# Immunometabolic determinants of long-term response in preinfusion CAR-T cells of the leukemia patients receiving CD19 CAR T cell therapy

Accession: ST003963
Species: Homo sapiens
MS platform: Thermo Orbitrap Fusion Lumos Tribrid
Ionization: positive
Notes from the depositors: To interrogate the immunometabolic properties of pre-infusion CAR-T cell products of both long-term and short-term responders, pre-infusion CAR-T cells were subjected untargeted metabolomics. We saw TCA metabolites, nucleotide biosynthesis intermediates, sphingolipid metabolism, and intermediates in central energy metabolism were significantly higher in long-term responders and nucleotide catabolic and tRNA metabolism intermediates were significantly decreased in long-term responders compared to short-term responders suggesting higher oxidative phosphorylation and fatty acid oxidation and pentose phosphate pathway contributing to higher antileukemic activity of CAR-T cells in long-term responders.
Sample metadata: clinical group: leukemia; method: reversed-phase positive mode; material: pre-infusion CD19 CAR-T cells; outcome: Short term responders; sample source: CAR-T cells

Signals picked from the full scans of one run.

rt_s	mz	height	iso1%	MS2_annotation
485	415.2118	7.5e7	26
485	437.1935	1.1e7	24
485	460.2696	4.4e6	32	C26H38NO6+
485	473.2648	2.3e6	29
485	488.3009	2.1e6	33
485	453.1677	2.0e6	27
485	722.4324	1.6e6	39
490	118.0862	1.6e6	-
497	400.3424	1.5e6	23	CAR 16:0, C23H45NO4 [M+H]+
497	415.2119	1.1e7	25
497	437.1937	4.0e6	26
498	432.2594	1.2e7	21	C21H38NO8+
498	415.2327	8.6e6	23
498	437.2145	2.0e6	23
499	736.4483	2.6e6	36
500	420.3323	1.5e6	25	C22H46NO6+
500	464.3584	1.5e6	26	C24H50NO7+
502	122.0964	1.6e6	-	C8H12N+
505	122.0964	1.6e6	-	C8H12N+
508	437.1938	1.7e6	-
512	618.3487	2.3e6	33
514	124.0869	3.3e6	-
516	524.3713	2.2e6	28	LPC 18:0, C26H54NO7P [M+H]+
516	514.3953	1.7e6	29
518	470.3690	1.8e6	29
519	327.0783	4.4e6	23
519	426.3429	1.8e6	23
520	429.2485	4.1e6	24
520	446.2751	3.1e6	24
521	625.4322	2.0e6	54
522	603.4193	1.7e6	67
523	581.4060	2.3e6	59
523	122.0964	1.6e6	-	C8H12N+
524	559.3928	2.4e6	52
524	124.0869	2.3e6	-
524	537.3798	3.2e6	55
524	116.0525	2.1e6	-
526	511.3797	4.5e6	37
526	515.3667	2.5e6	61
526	458.4206	1.8e6	26	C27H56NO4+
527	493.3536	2.8e6	53
528	471.3404	2.5e6	55
528	242.2014	4.6e6	4
528	449.3273	2.2e6	58
529	632.3644	3.8e6	38
529	427.3142	1.6e6	40
530	124.0869	3.5e6	-
530	792.5680	1.7e6	43
532	748.5417	1.9e6	40
532	122.0964	1.6e6	-	C8H12N+
533	704.5166	1.9e6	38
534	241.1983	3.4e7	-
535	660.4898	2.0e6	39	C32H70NO12+
536	118.0862	1.5e6	-
536	616.4633	2.8e6	32
538	572.4371	2.7e6	33
539	528.4109	3.1e6	27
540	484.3846	3.3e6	28
541	399.2507	4.5e7	20	Tri(butoxyethyl)phosphate, C18H39O7P [M+H]+
541	472.3400	2.2e6	21
541	299.1620	1.8e6	14
541	124.0869	3.5e6	-
541	440.3584	3.3e6	22
542	396.3322	2.5e6	25
542	136.0617	1.8e6	-
542	335.2793	1.7e6	18	C18H39O5+
546	646.3800	2.3e6	37
546	122.0964	1.7e6	-	C8H12N+
546	269.2485	1.6e6	15
549	136.0616	1.9e6	-
550	124.0869	7.9e6	-
550	579.4425	4.6e6	47
553	136.0617	1.9e6	-
556	136.0616	1.8e6	-
559	815.6998	3.6e6	51	C47H95N2O6P [M+H]+
559	586.4529	2.7e6	34
559	339.2715	1.9e6	22	C21H39OS+
559	630.4791	1.8e6	35
559	491.3745	1.6e6	52
559	964.7143	1.6e6	53
560	760.5853	4.2e7	46	PC 34:1, C42H82NO8P [M+H]+
560	782.5694	3.5e7	49
560	734.5697	1.4e7	42
560	786.6008	1.2e7	47	C44H85NO8P+
560	808.5845	7.2e6	50
560	788.6149	7.1e6	46	PC 36:1, C44H86NO8P [M+H]+
560	732.5540	4.0e6	41
560	758.5694	3.8e6	50	C42H81NO8P+
560	830.7487	3.6e6	4
560	703.5752	3.6e6	38
560	806.5689	3.4e6	47	PC 38:6, C46H80NO8P [M+H]+
560	774.6009	3.3e6	44
560	399.2508	3.1e6	-
560	746.6067	2.4e6	47
560	813.6841	2.0e6	52	C47H94N2O6P+
560	832.5846	2.0e6	53
560	756.5532	1.9e6	49
560	804.5517	1.9e6	-
560	746.5694	1.6e6	44
560	802.7265	1.6e6	-
561	542.4266	2.4e6	28
562	124.0869	1.1e7	7
562	268.2456	9.3e6	-
562	498.4004	2.5e6	30
563	454.3741	2.0e6	27
564	410.3478	1.8e6	23
566	122.0964	2.2e6	-	C8H12N+
570	228.2323	7.7e6	14	C14H30NO+
571	126.1025	1.8e6	-
571	520.3953	2.6e6	64
572	1022.7554	1.5e6	50
573	136.0617	2.3e6	-	C5H6N5+
574	122.0964	2.6e6	-	C8H12N+
575	124.0869	1.4e7	-
575	113.0708	1.6e6	-	C5H9N2O+
576	424.3636	1.8e6	29
577	228.2323	9.6e6	13	C14H30NO+
579	112.0868	1.9e6	-
579	111.0916	1.9e6	-	C6H11N2+
579	126.1025	1.8e6	-
579	153.1135	1.5e6	-	C7H13N4+
580	600.4685	2.3e6	36
581	556.4420	1.6e6	33
582	371.1013	3.1e6	30
582	223.0637	2.1e6	-
582	463.1309	2.0e6	41
582	297.0826	2.0e6	22
582	355.0700	1.6e6	29
583	549.4163	3.9e6	61
583	110.0712	1.8e6	-	C5H8N3+
584	202.2165	7.4e6	-	C12H28NO+
584	336.3262	2.9e6	25
584	122.0964	2.8e6	-	C8H12N+
587	112.0868	1.6e6	-	C5H10N3+
587	122.0712	1.5e6	-
589	637.3056	1.1e7	34
589	654.3322	4.1e6	35
590	352.3211	1.3e7	25	C22H38O2 [M+NH4]+
590	335.2946	2.8e6	25	C22H39O2+
593	578.4370	5.4e6	58
595	122.0964	2.2e6	-	C8H12N+
595	110.0712	3.2e6	-	C5H8N3+
595	112.0868	1.9e6	-	C5H10N3+
595	482.4052	1.5e6	29	C25H56NO7+
596	438.3791	1.7e6	26
597	124.0869	2.1e7	6	C6H10N3+
598	427.3031	4.8e6	23
599	387.3106	2.0e6	22	C22H43O5+
600	122.0964	2.3e6	-	C8H12N+
600	776.5155	1.5e6	37
603	122.0964	2.2e6	-	C8H12N+
604	124.0869	2.7e7	6	C6H10N3+
604	113.0708	1.7e6	7	C5H9N2O+
606	607.4580	6.2e6	74
609	270.2791	4.2e6	19
612	136.0617	2.0e6	-	C5H6N5+
612	256.2635	1.6e6	19	C16H34NO+
615	371.1013	3.0e6	28
615	554.1760	2.7e6	47
618	122.0713	2.5e6	7
618	113.0708	1.8e6	-	C5H9N2O+
618	136.0868	1.8e6	-
619	636.4790	8.0e6	72
619	354.3368	2.3e6	23	C22H44NO2+
619	336.3263	1.5e6	21	C22H42NO+
623	228.1959	2.2e6	13
624	226.1803	2.9e6	12	C13H24NO2+
626	286.2561	1.7e6	14
626	112.0868	1.5e6	-
629	268.2456	2.7e7	16
629	874.7858	2.2e6	67
629	202.1086	2.2e6	5
629	876.7998	1.9e6	70	TG 52:2, C55H102O6 [M+NH4]+
629	244.2456	1.5e6	-
629	122.0964	2.1e6	-
630	665.5001	7.1e6	75
630	777.2335	1.9e6	-
630	778.2316	1.6e6	-
631	163.0977	2.9e6	11	C8H11N4+
631	122.0713	2.1e6	-	C6H8N3+
631	140.0817	1.9e6	-	C6H10N3O+
631	113.0708	1.7e6	12	C5H9N2O+
631	136.0868	1.7e6	-
632	776.2326	2.6e6	-
633	122.0964	2.1e6	-
636	122.0964	2.0e6	-
638	455.3346	4.8e6	26
638	415.3420	1.8e6	32
638	338.3419	1.7e6	22	C22H43NO [M+H]+
638	111.0915	1.8e6	-	C6H11N2+
639	110.0712	3.6e6	-	C5H8N3+
643	694.5209	7.8e6	74
643	217.1196	1.6e6	-
644	112.0868	1.8e6	-
644	126.1025	1.7e6	-
644	151.0978	2.0e6	-	C7H11N4+
648	113.0708	1.5e6	-	C5H9N2O+
651	122.0964	2.6e6	-	C8H12N+
651	136.0617	1.8e6	-	C5H6N5+
651	628.1949	4.2e6	55
656	723.5419	3.9e6	-
656	416.3525	1.8e6	30	C27H46NO2+
656	685.4357	1.6e6	51
659	724.0436	3.2e6	46
662	680.4804	1.5e6	46
663	736.5432	4.0e6	48
663	663.4541	1.2e7	45
663	721.5075	1.6e6	47
668	124.0869	2.9e7	7	C6H10N3+
668	113.0708	1.8e6	-	C5H9N2O+
668	369.3517	1.6e6	34	C27H45+
668	140.0817	1.6e6	9	C6H10N3O+
669	111.0915	1.8e6	7	C6H11N2+
670	122.0964	2.4e6	-	C8H12N+
674	752.5626	3.7e6	77
679	113.0708	1.5e6	-	C5H9N2O+
679	125.0902	1.6e6	-
679	136.0617	1.6e6	-	C5H6N5+
682	124.0869	2.5e7	-	C6H10N3+
682	112.0868	1.5e6	-
683	110.0712	3.4e6	6	C5H8N3+
691	124.0868	2.1e7	7	C6H10N3+
691	110.0712	3.3e6	-	C5H8N3+
691	163.0977	2.7e6	9	C8H11N4+
691	122.0713	2.1e6	6	C6H8N3+
691	113.0708	1.7e6	-
691	136.0868	1.5e6	8
691	149.0822	1.5e6	-	C7H9N4+
697	136.0617	1.8e6	-	C5H6N5+
698	702.2141	4.3e6	68
699	124.0869	2.4e7	-	C6H10N3+
699	110.0712	3.2e6	-	C5H8N3+
699	113.0708	1.9e6	6	C5H9N2O+
709	136.0617	1.8e6	-	C5H6N5+
709	126.1025	1.5e6	-
712	124.0869	1.4e7	-	C6H10N3+
712	874.7857	8.1e6	56
712	876.7999	7.8e6	55	TG 52:2, C55H102O6 [M+NH4]+
712	848.7699	3.1e6	61	TG 50:2, C53H98O6 [M+NH4]+
712	577.5192	3.1e6	-	C37H69O4+
712	902.8158	2.4e6	64	TG 54:3, C57H104O6 [M+NH4]+
712	850.7842	2.3e6	57
712	900.8012	2.0e6	59
712	537.5358	1.9e6	41
713	136.0617	2.0e6	-
715	603.5349	1.8e6	48	C39H71O4+
715	357.1473	2.2e6	17
716	815.6997	3.8e6	50	C47H95N2O6P [M+H]+
716	813.6841	1.9e6	55	C47H94N2O6P+
717	642.6661	1.5e6	12
717	614.6434	2.8e6	-
717	629.5503	2.6e6	41
717	911.5608	1.8e6	52	C47H85NaO13P+
717	627.5349	1.5e6	53
718	124.0869	3.7e6	-
719	226.9516	1.4e7	3
719	202.2165	1.4e7	6
719	362.9265	3.1e6	-
719	158.9640	2.3e6	-
719	760.5853	3.8e7	49	PC 34:1, C42H82NO8P [M+H]+
719	782.5690	2.9e7	47
719	122.0964	1.2e7	8	C8H12N+
719	786.6008	1.2e7	48	C44H85NO8P+
719	734.5697	1.2e7	42
719	788.6151	8.4e6	50	PC 36:1, C44H86NO8P [M+H]+
719	808.5842	8.1e6	50
719	804.5517	5.5e6	44
719	810.5988	4.5e6	47
719	756.5525	4.2e6	46
719	430.9139	4.0e6	7
719	806.5685	3.2e6	47	PC 38:6, C46H80NO8P [M+H]+
719	774.6009	3.2e6	45
719	758.5690	3.0e6	41	C42H81NO8P+
719	830.7487	2.9e6	-
719	732.5538	2.5e6	50
719	832.5842	2.4e6	-	C48H82NO8P [M+H]+
719	746.6067	2.1e6	56
719	498.9016	1.9e6	-
719	830.5682	1.9e6	66
719	746.5687	1.8e6	33
719	725.5574	1.6e6	34
719	780.5529	1.5e6	62
720	118.0862	2.4e7	6
721	703.5752	3.9e6	42
722	123.0402	1.6e6	-
723	124.0869	6.2e6	-
723	151.0353	3.8e6	10
723	125.9862	1.3e7	3
723	139.9878	1.1e7	4
723	167.0127	9.5e6	5
723	184.9856	6.3e6	4
723	102.0338	3.9e6	-
723	255.9442	3.6e6	6
723	273.9170	3.0e6	-
723	143.9968	2.5e6	-
723	239.9668	1.7e6	13
724	111.0201	7.8e6	-
724	112.0178	3.5e6	-
729	158.0028	1.6e6	-
746	118.0862	1.5e6	-
769	113.9636	2.6e6	-
776	131.1178	2.5e6	8	C6H15N2O+
776	118.0862	1.8e6	-
777	158.9613	4.7e6	-
781	118.0862	1.7e6	-
785	124.0523	1.8e6	-
790	124.0523	2.0e6	-
795	118.0862	1.9e6	-
799	141.9586	2.3e6	-
803	124.0523	1.8e6	-
809	124.0523	1.9e6	-
810	241.1984	1.6e6	-
811	118.0862	1.9e6	-
813	123.0553	1.7e6	-
817	113.9636	1.7e6	-
821	123.0553	1.8e6	-
823	159.1127	1.8e6	-
825	123.0553	1.8e6	-
825	113.9636	1.6e6	-
826	141.9586	3.0e6	3
826	124.0523	2.1e6	-
828	268.2456	1.1e7	16
828	113.9636	1.5e6	-
831	123.0553	1.7e6	7
831	113.9636	1.5e6	-
834	113.9636	1.5e6	4
839	118.0862	2.1e6	-
840	113.9636	1.6e6	-
849	123.0553	2.0e6	-
859	355.0700	1.6e7	-
859	245.2296	2.3e6	15
863	357.0673	2.9e6	-
863	299.0619	2.8e6	-
863	471.4411	2.4e6	-
863	372.1018	1.6e7	-
863	297.0826	3.8e6	-
865	136.0617	5.8e6	6
865	141.9586	2.7e6	-
865	131.1178	2.4e6	-	C6H15N2O+
865	118.0862	2.2e6	-
877	123.0553	2.0e6	-
880	124.0523	2.4e6	-
880	123.0553	2.0e6	7
883	223.0637	7.0e6	-
886	373.0985	8.8e6	23
886	159.1127	1.9e6	-
887	445.1201	1.7e6	-
888	131.1178	2.4e6	-	C6H15N2O+
890	123.0553	2.0e6	-
891	371.1014	4.7e7	-
891	356.0705	4.8e6	-
893	124.0523	2.3e6	8
